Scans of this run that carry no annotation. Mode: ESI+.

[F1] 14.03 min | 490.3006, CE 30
strong (>30%): 88.112 57.034 243.814 65.871

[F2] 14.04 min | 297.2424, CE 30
strong (>30%): 279.230 67.088 142.912 231.761

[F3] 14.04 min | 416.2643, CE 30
strong (>30%): 109.485 183.846 88.823

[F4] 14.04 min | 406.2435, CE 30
strong (>30%): 319.230 83.086 53.022 262.273 83.973

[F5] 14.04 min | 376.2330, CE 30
strong (>30%): 88.112 99.044 75.957 73.501 93.761 75.246 175.398

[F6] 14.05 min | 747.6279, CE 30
strong (>30%): 184.073
medium (5-30%): 606.544 605.544 185.077 578.524 604.535
weak (<5%): 95.086

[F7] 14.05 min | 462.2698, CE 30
strong (>30%): 88.112 320.019 422.411 99.044 360.270

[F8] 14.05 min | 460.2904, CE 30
strong (>30%): 159.065 383.315 357.139 259.016 227.818

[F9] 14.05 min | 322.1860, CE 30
strong (>30%): 61.506 116.930 67.769

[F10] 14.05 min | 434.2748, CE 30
strong (>30%): 88.112 175.795 59.060 339.990 60.982

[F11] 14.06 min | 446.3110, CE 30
strong (>30%): 88.112 56.910 114.950 73.629 79.286 229.520 159.355

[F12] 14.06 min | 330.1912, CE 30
strong (>30%): 251.190 113.059 88.112 88.907 170.138 241.127 136.966

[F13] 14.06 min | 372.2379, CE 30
strong (>30%): 88.112 334.869 299.422 75.855

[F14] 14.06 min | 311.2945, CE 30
strong (>30%): 234.100 284.039 132.998 223.967 190.041 76.036 301.199 58.061 196.045 54.999 71.905 229.911 292.744 269.290

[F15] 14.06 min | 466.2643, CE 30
strong (>30%): 60.270 77.506 65.981 58.417 73.875

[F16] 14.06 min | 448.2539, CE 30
strong (>30%): 88.112 123.822 256.991 311.043

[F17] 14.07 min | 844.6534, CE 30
strong (>30%): 184.073
medium (5-30%): 786.603

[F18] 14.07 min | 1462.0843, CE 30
strong (>30%): 603.535 577.519
medium (5-30%): 578.520 339.293 604.541 265.255 656.506

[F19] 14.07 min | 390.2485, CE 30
strong (>30%): 149.023
medium (5-30%): 88.112 167.034 238.126 355.719

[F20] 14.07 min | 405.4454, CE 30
strong (>30%): 169.086 59.060 112.920 57.070 353.248

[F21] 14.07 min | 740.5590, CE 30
strong (>30%): 164.008 599.514 120.966 577.517
medium (5-30%): 697.474 85.101 578.522 543.046 102.006

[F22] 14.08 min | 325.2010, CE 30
strong (>30%): 109.822 139.616 62.308 56.634 109.835 95.757 139.216 264.463 72.594 158.187

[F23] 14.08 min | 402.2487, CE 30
strong (>30%): 247.097 53.936 146.879 146.815

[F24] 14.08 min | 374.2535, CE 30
strong (>30%): 88.111 192.048 152.933 62.990 177.860

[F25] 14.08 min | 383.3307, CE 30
strong (>30%): 383.331
medium (5-30%): 201.812 316.007 99.092

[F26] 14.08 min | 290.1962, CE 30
strong (>30%): 169.085 167.107 77.048 158.992

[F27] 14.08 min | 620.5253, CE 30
strong (>30%): 335.258 184.074 325.272 170.172 320.108

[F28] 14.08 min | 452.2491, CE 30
strong (>30%): 80.746 89.060 181.798 100.290 134.272 97.756 106.749

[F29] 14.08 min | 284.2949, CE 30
strong (>30%): 284.294 125.868
medium (5-30%): 191.737 56.113 86.675 131.640 83.351

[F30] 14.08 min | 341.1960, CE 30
strong (>30%): 124.157 290.239 86.250 79.422

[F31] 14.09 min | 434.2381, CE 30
strong (>30%): 166.396 161.889 101.656 159.236 159.904 71.409 196.069 50.309

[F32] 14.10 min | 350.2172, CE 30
strong (>30%): 71.180 156.121 194.837 240.027 56.647

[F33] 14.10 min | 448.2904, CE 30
strong (>30%): 88.112 99.560 64.708
medium (5-30%): 61.052

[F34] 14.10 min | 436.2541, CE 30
strong (>30%): 149.023 167.034 150.950 264.053

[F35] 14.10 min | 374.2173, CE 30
strong (>30%): 102.127 236.025 177.081 259.280 352.270

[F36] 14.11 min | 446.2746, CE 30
strong (>30%): 88.112 321.180 94.684 93.491 77.751 93.758 119.794 82.811 70.030

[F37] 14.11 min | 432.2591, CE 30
strong (>30%): 88.112 106.787 429.049 75.086 93.414 75.813 50.629 136.547 71.165

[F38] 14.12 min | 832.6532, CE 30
strong (>30%): 184.073
medium (5-30%): 774.592 175.042
weak (<5%): 230.000 283.729

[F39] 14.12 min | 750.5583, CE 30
strong (>30%): 88.112

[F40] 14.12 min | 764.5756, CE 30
strong (>30%): 102.128

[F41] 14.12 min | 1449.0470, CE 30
strong (>30%): 184.073
weak (<5%): 786.595 1137.062 251.754

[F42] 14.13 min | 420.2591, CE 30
strong (>30%): 54.791 217.961 330.528 56.606 83.282 81.576 57.277 53.814

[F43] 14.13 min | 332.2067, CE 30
strong (>30%): 169.086 178.935 88.112 99.008 60.896

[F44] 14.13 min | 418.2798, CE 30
strong (>30%): 319.783 159.012 60.255 50.621

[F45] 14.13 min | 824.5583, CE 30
strong (>30%): 184.073

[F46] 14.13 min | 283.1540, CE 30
strong (>30%): 96.487 190.808 181.108

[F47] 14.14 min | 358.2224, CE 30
strong (>30%): 88.112 160.797 59.962 156.851

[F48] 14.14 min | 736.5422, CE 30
strong (>30%): 551.328 607.392 495.266 560.080 563.734 79.061 79.102

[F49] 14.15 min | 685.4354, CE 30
strong (>30%): 685.435
medium (5-30%): 76.160

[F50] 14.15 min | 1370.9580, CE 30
strong (>30%): 607.391 663.454 551.329 495.266
medium (5-30%): 664.456 608.394 439.203 552.330
weak (<5%): 496.269

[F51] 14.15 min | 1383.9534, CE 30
strong (>30%): 607.394 551.334 495.267 663.452 370.267 158.170 276.259 188.793

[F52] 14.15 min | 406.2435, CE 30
strong (>30%): 167.600 61.769 138.853 227.415 237.110 217.893

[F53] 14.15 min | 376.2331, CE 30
strong (>30%): 79.260 65.596 150.686 181.515 67.654 110.984 246.902

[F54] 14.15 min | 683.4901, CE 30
strong (>30%): 497.272 554.337 553.334 610.403 609.398 498.276 666.463 496.268
medium (5-30%): 552.335 441.211 510.064 183.880 499.265 93.063

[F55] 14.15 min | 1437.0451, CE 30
strong (>30%): 184.073
medium (5-30%): 274.330 578.545 160.473

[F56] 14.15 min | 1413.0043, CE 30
strong (>30%): 1250.189 423.234 177.900

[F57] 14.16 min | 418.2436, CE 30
strong (>30%): 56.618 65.283 147.144 72.305

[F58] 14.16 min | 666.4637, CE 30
strong (>30%): 497.272 498.275 554.338 553.335 496.269 610.400
medium (5-30%): 441.210 440.207 442.213 609.397 552.333 666.465 495.265
weak (<5%): 385.148

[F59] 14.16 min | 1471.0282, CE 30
strong (>30%): 603.534 604.541 184.074 626.513 749.496 1314.299 809.584 1008.592 236.298 701.593 388.321 611.529 192.807 402.817

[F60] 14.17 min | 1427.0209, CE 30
strong (>30%): 1145.345 722.130 421.338 529.659 420.466

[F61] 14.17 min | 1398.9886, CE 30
strong (>30%): 147.911 178.229 175.020 555.327 493.722 234.034

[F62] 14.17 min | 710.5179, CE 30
strong (>30%): 497.272 610.400 554.339 553.336 609.397 498.275 666.463 496.268 552.332
medium (5-30%): 665.464 440.207 608.394 441.209 442.209

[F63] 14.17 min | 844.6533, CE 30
strong (>30%): 184.074
medium (5-30%): 191.936 196.464 457.642

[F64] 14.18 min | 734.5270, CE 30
strong (>30%): 184.073 551.326 143.966 570.490

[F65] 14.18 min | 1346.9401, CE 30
strong (>30%): 685.435
medium (5-30%): 552.331 609.398 608.393 553.335 496.269 665.460 497.272 664.456 610.401 666.464 495.266 551.329 554.340

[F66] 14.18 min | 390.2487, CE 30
strong (>30%): 149.023
medium (5-30%): 123.472 54.005 80.843 127.554 255.797

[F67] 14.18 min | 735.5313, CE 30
strong (>30%): 551.325 606.562 657.719 441.732 238.928 220.893

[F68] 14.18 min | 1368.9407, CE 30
strong (>30%): 607.392 551.329 663.453 495.265
medium (5-30%): 565.518 439.204 608.390 664.467 219.258

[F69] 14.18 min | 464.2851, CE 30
strong (>30%): 71.836 57.611 246.678 313.692 62.890 174.446 230.772

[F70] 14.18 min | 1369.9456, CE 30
strong (>30%): 607.391 551.328 663.453 495.266
medium (5-30%): 608.396 439.204 552.334
weak (<5%): 664.458

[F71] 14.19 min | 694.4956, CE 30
strong (>30%): 495.265 551.330 607.391 663.456
medium (5-30%): 343.372

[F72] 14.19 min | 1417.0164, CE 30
strong (>30%): 612.546 611.537 613.552
medium (5-30%): 416.675 1230.569

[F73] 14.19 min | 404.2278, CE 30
strong (>30%): 81.022 312.676 61.012 77.998

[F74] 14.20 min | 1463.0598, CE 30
strong (>30%): 184.073
medium (5-30%): 409.152 325.141 166.965 219.930

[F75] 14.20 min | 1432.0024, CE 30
strong (>30%): 627.532 628.538 341.305
medium (5-30%): 342.310 203.180 1426.661

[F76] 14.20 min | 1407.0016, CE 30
strong (>30%): 603.534
medium (5-30%): 604.542 378.785 449.659 573.166

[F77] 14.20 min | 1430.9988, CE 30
strong (>30%): 627.534 341.304
medium (5-30%): 628.541 203.180

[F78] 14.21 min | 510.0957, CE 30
strong (>30%): 333.630 65.760 56.853

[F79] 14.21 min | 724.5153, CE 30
strong (>30%): 552.333 496.270 495.264 609.396 665.459 608.399 553.336 551.330 98.055 103.866 167.906 111.920

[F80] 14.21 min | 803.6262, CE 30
strong (>30%): 184.073 185.076
medium (5-30%): 186.078
weak (<5%): 86.097

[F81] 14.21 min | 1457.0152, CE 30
strong (>30%): 1437.912 534.097 284.327 184.073 224.789 602.493

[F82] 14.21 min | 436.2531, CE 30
strong (>30%): 377.017 53.376 80.641 74.196 75.976 118.511 81.216 53.983 72.325

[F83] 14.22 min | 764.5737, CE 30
strong (>30%): 102.128

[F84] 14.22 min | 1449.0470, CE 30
strong (>30%): 184.073
medium (5-30%): 152.784 260.616 298.517 185.201 543.667

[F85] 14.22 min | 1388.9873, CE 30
strong (>30%): 335.257
medium (5-30%): 165.798 307.305 975.505 732.991 692.029

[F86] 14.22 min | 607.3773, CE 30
strong (>30%): 495.265 439.203
medium (5-30%): 551.328 383.140
weak (<5%): 496.269

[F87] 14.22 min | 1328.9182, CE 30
strong (>30%): 496.269 552.332 495.266 608.395 497.272 553.334 551.328 609.396 607.392
medium (5-30%): 440.207 664.457 665.461 439.202 554.338

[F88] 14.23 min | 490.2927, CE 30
strong (>30%): 72.044 376.976 231.042 111.012

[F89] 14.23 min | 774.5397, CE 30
strong (>30%): 184.073

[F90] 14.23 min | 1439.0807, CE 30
strong (>30%): 184.073
medium (5-30%): 185.076 563.662 315.932 437.110 273.198 419.050

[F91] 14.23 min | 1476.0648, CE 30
strong (>30%): 184.074 821.363
medium (5-30%): 718.742 383.049

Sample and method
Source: Caenorhabditis elegans
Mass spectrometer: Thermo Orbitrap ID-X Tribrid
Study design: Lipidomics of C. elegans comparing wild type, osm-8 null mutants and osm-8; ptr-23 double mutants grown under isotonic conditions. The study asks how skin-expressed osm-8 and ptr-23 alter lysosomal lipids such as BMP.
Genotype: wild type
Material: whole worms (day 1 adults)
Time: day 1 adult
Method: positive mode lipidomics, C18
Medium: NGM plates with OP50, 51 mM NaCl
Dataset: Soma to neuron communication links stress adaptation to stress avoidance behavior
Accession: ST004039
